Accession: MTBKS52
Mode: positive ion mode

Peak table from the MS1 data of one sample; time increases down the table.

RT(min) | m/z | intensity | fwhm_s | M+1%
17.71 | 768.717 | 2.2e1 | 5 | -
17.72 | 615.549 | 6.4e1 | 4 | -
17.72 | 586.523 | 6.3e1 | 6 | -
17.72 | 520.481 | 4.6e1 | 6 | -
17.72 | 657.589 | 4.4e1 | 6 | -
17.72 | 599.512 | 3.5e1 | 3 | -
17.72 | 1217.778 | 2.6e1 | 4 | -
17.72 | 692.693 | 5.7e1 | 3 | -
17.72 | 718.699 | 4.4e1 | 9 | -
17.72 | 525.507 | 4.2e1 | 13 | -
17.72 | 466.430 | 2.2e1 | 5 | -
17.72 | 666.831 | 2.2e1 | 5 | -
17.73 | 623.605 | 7.5e1 | 5 | -
17.73 | 628.570 | 6.4e1 | 5 | -
17.73 | 567.554 | 6.2e1 | 7 | -
17.73 | 663.657 | 5.1e1 | 7 | -
17.73 | 506.460 | 4.1e1 | 6 | -
17.73 | 696.619 | 4.0e1 | 6 | -
17.73 | 719.713 | 3.3e1 | 4 | -
17.73 | 738.715 | 3.2e1 | 7 | -
17.73 | 673.875 | 3.2e1 | 4 | -
17.73 | 528.538 | 3.2e1 | 4 | -
17.73 | 764.507 | 2.0e1 | 5 | -
17.73 | 145.985 | 1.8e1 | 4 | -
17.74 | 546.496 | 5.9e1 | 14 | -
17.74 | 670.614 | 5.6e1 | 8 | -
17.74 | 661.634 | 4.9e1 | 9 | -
17.74 | 734.783 | 4.7e1 | 4 | -
17.74 | 640.565 | 4.6e1 | 5 | -
17.74 | 750.748 | 2.7e1 | 5 | -
17.75 | 619.579 | 7.5e1 | 8 | -
17.75 | 680.683 | 7.0e1 | 5 | -
17.75 | 642.579 | 6.8e1 | 6 | -
17.75 | 704.684 | 5.8e1 | 4 | -
17.75 | 643.578 | 5.6e1 | 17 | -
17.75 | 534.490 | 5.4e1 | 3 | -
17.75 | 549.514 | 5.1e1 | 8 | -
17.75 | 673.631 | 5.0e1 | 4 | -
17.75 | 421.332 | 3.5e1 | 6 | -
17.75 | 744.723 | 3.2e1 | 6 | -
17.75 | 447.899 | 2.8e1 | 3 | -
17.76 | 676.652 | 7.4e1 | 5 | -
17.76 | 508.482 | 5.4e1 | 7 | -
17.76 | 655.590 | 4.3e1 | 4 | -
17.76 | 406.323 | 4.2e1 | 4 | -
17.76 | 531.448 | 3.2e1 | 5 | -
17.76 | 756.710 | 2.7e1 | 5 | -
17.76 | 486.505 | 1.7e1 | 4 | -
17.77 | 658.621 | 7.4e1 | 4 | -
17.77 | 579.553 | 7.3e1 | 8 | -
17.77 | 526.524 | 6.6e1 | 5 | 41
17.77 | 565.537 | 6.5e1 | 11 | -
17.77 | 617.563 | 6.4e1 | 11 | -
17.77 | 115.085 | 6.1e1 | 15 | -
17.77 | 587.515 | 5.8e1 | 4 | -
17.77 | 539.526 | 5.2e1 | 3 | -
17.77 | 547.488 | 4.5e1 | 7 | -
17.77 | 545.466 | 3.0e1 | 3 | -
17.77 | 509.477 | 3.0e1 | 7 | -
17.77 | 514.522 | 2.6e1 | 4 | -
17.77 | 326.872 | 2.1e1 | 3 | -
17.77 | 557.566 | 1.3e1 | 4 | -
17.77 | 706.698 | 6.6e1 | 4 | -
17.77 | 581.567 | 6.5e1 | 15 | -
17.77 | 577.545 | 5.9e1 | 5 | -
17.77 | 563.529 | 5.2e1 | 4 | -
17.77 | 535.491 | 4.7e1 | 3 | -
17.77 | 687.639 | 4.1e1 | 5 | -
17.77 | 494.464 | 4.0e1 | 2 | -
17.77 | 961.583 | 3.5e1 | 3 | -
17.77 | 504.441 | 2.4e1 | 7 | -
17.77 | 456.449 | 1.4e1 | 5 | -
17.78 | 551.514 | 6.4e1 | 5 | -
17.78 | 537.518 | 4.9e1 | 5 | -
17.78 | 105.954 | 4.1e1 | 7 | -
17.78 | 505.447 | 2.7e1 | 6 | -
17.79 | 572.504 | 5.2e1 | 3 | -
17.79 | 561.506 | 5.2e1 | 4 | -
17.82 | 103.504 | 5.2e1 | 2 | -
17.82 | 109.964 | 5.0e1 | 3 | -
17.82 | 117.959 | 4.6e1 | 2 | -
17.83 | 178.990 | 4.6e1 | 4 | -
17.83 | 408.783 | 3.7e1 | 4 | -
17.83 | 108.962 | 2.9e1 | 4 | -
17.83 | 370.827 | 5.2e1 | 4 | -
17.85 | 259.882 | 5.9e1 | 8 | -
17.85 | 420.784 | 5.4e1 | 5 | -
17.85 | 147.964 | 5.2e1 | 3 | -
17.85 | 122.961 | 1.2e1 | 3 | -
17.86 | 243.881 | 5.6e1 | 4 | -
17.86 | 245.858 | 2.5e1 | 4 | -
17.86 | 302.898 | 1.6e1 | 4 | -
17.88 | 239.889 | 5.6e1 | 5 | -
17.88 | 293.854 | 6.0e1 | 3 | -
17.88 | 133.927 | 5.8e1 | 4 | -
17.88 | 129.955 | 2.7e1 | 3 | -
17.89 | 201.977 | 7.0e1 | 5 | -
17.89 | 139.470 | 1.4e1 | 4 | -
17.90 | 410.782 | 2.7e1 | 7 | -
17.90 | 265.860 | 2.3e1 | 4 | -
17.91 | 156.963 | 5.5e1 | 3 | -
17.92 | 363.788 | 4.1e1 | 4 | -
17.92 | 109.021 | 1.7e1 | 6 | -
17.92 | 525.706 | 1.7e1 | 5 | -
17.93 | 115.966 | 4.5e1 | 26 | -
17.93 | 137.973 | 4.3e1 | 4 | -
17.93 | 110.518 | 4.2e1 | 15 | -
17.93 | 143.962 | 3.7e1 | 3 | -
17.93 | 572.660 | 2.1e1 | 4 | -
17.93 | 124.955 | 1.5e1 | 4 | -
17.93 | 103.955 | 1.4e1 | 6 | -
17.94 | 144.981 | 4.2e1 | 13 | -
17.94 | 301.887 | 2.7e1 | 4 | -
17.94 | 117.932 | 2.4e1 | 6 | -
17.94 | 148.467 | 1.6e1 | 7 | -
17.94 | 406.776 | 1.6e1 | 2 | -
17.94 | 176.976 | 1.4e1 | 5 | -
17.94 | 169.974 | 5.1e1 | 8 | -
17.94 | 105.960 | 1.3e1 | 4 | -
17.94 | 560.683 | 1.1e1 | 4 | -
17.94 | 148.960 | 1.1e1 | 3 | -
17.95 | 184.969 | 3.5e1 | 3 | -
17.95 | 451.785 | 2.1e1 | 3 | -
17.95 | 173.951 | 1.6e1 | 10 | -
17.95 | 206.930 | 1.2e1 | 5 | -
17.96 | 334.867 | 7.0e1 | 3 | -
17.96 | 309.837 | 3.5e1 | 4 | -
17.96 | 238.934 | 1.9e1 | 3 | -
17.96 | 387.818 | 1.6e1 | 4 | -
17.96 | 145.979 | 1.2e1 | 5 | -
17.96 | 121.957 | 1.1e1 | 5 | -
17.97 | 147.967 | 6.6e1 | 13 | -
17.97 | 338.842 | 6.0e1 | 13 | -
17.97 | 145.933 | 4.5e1 | 5 | -
17.97 | 206.432 | 2.7e1 | 3 | -
17.97 | 151.953 | 2.7e1 | 4 | -
17.97 | 148.966 | 1.4e1 | 5 | -
17.97 | 136.461 | 1.3e1 | 8 | -
17.98 | 385.820 | 7.2e1 | 10 | -
17.98 | 171.992 | 7.1e1 | 9 | -
17.98 | 386.826 | 4.8e1 | 5 | -
17.98 | 185.960 | 4.8e1 | 5 | -
17.98 | 490.743 | 2.5e1 | 2 | -
17.98 | 607.648 | 2.5e1 | 5 | -
17.98 | 503.740 | 2.3e1 | 4 | -
17.98 | 307.845 | 1.9e1 | 7 | -
17.98 | 351.867 | 1.6e1 | 4 | -
17.98 | 127.453 | 1.6e1 | 5 | -
17.98 | 127.962 | 1.5e1 | 7 | -
17.98 | 685.624 | 1.3e1 | 3 | -
17.99 | 310.847 | 6.4e1 | 3 | -
17.99 | 126.968 | 1.9e1 | 3 | -
17.99 | 291.850 | 1.8e1 | 5 | -
17.99 | 165.444 | 5.4e1 | 15 | -
17.99 | 249.390 | 3.2e1 | 8 | -
17.99 | 455.757 | 2.9e1 | 7 | -
17.99 | 125.468 | 2.8e1 | 12 | -
17.99 | 426.845 | 2.2e1 | 3 | -
17.99 | 122.965 | 1.6e1 | 7 | -
17.99 | 282.863 | 1.3e1 | 4 | -
18.00 | 112.956 | 5.4e1 | 7 | -
18.00 | 140.954 | 2.3e1 | 6 | -
18.00 | 134.473 | 1.7e1 | 6 | -
18.00 | 241.386 | 1.4e1 | 4 | -
18.01 | 133.969 | 3.2e1 | 10 | -
18.01 | 143.955 | 3.1e1 | 4 | -
18.01 | 351.872 | 1.3e1 | 4 | -
18.02 | 537.703 | 1.9e1 | 5 | -
18.03 | 159.967 | 7.5e1 | 5 | -
18.03 | 185.958 | 4.5e1 | 7 | -
18.03 | 387.811 | 1.4e1 | 8 | -
18.04 | 414.739 | 6.1e1 | 10 | -
18.04 | 194.919 | 1.3e1 | 4 | -
18.05 | 144.978 | 2.8e1 | 6 | -
18.05 | 408.783 | 2.5e1 | 5 | -
18.05 | 185.914 | 2.1e1 | 3 | -
18.05 | 206.433 | 1.2e1 | 4 | -
18.05 | 723.573 | 1.1e1 | 4 | -
18.05 | 607.638 | 2.2e1 | 4 | -
18.06 | 305.864 | 5.4e1 | 9 | -
18.06 | 134.476 | 1.5e1 | 3 | -
18.06 | 122.963 | 1.4e1 | 3 | -
18.07 | 334.866 | 6.7e1 | 4 | 30
18.07 | 223.906 | 2.1e1 | 9 | -
18.07 | 484.789 | 1.6e1 | 3 | -
18.08 | 293.844 | 6.0e1 | 20 | -
18.08 | 241.390 | 1.5e1 | 4 | -
18.08 | 174.449 | 1.2e1 | 8 | -
18.09 | 159.965 | 6.4e1 | 11 | -
18.09 | 169.976 | 2.2e1 | 2 | -
18.10 | 139.963 | 7.3e1 | 10 | -
18.10 | 142.962 | 7.1e1 | 26 | -
18.10 | 112.958 | 4.9e1 | 7 | -
18.10 | 305.870 | 4.6e1 | 7 | -
18.10 | 155.986 | 2.0e1 | 5 | -
18.10 | 334.872 | 6.3e1 | 8 | -
18.10 | 134.472 | 1.2e1 | 7 | -
18.11 | 287.888 | 6.2e1 | 8 | -
18.11 | 100.508 | 2.0e1 | 9 | -
18.12 | 310.846 | 4.6e1 | 9 | -
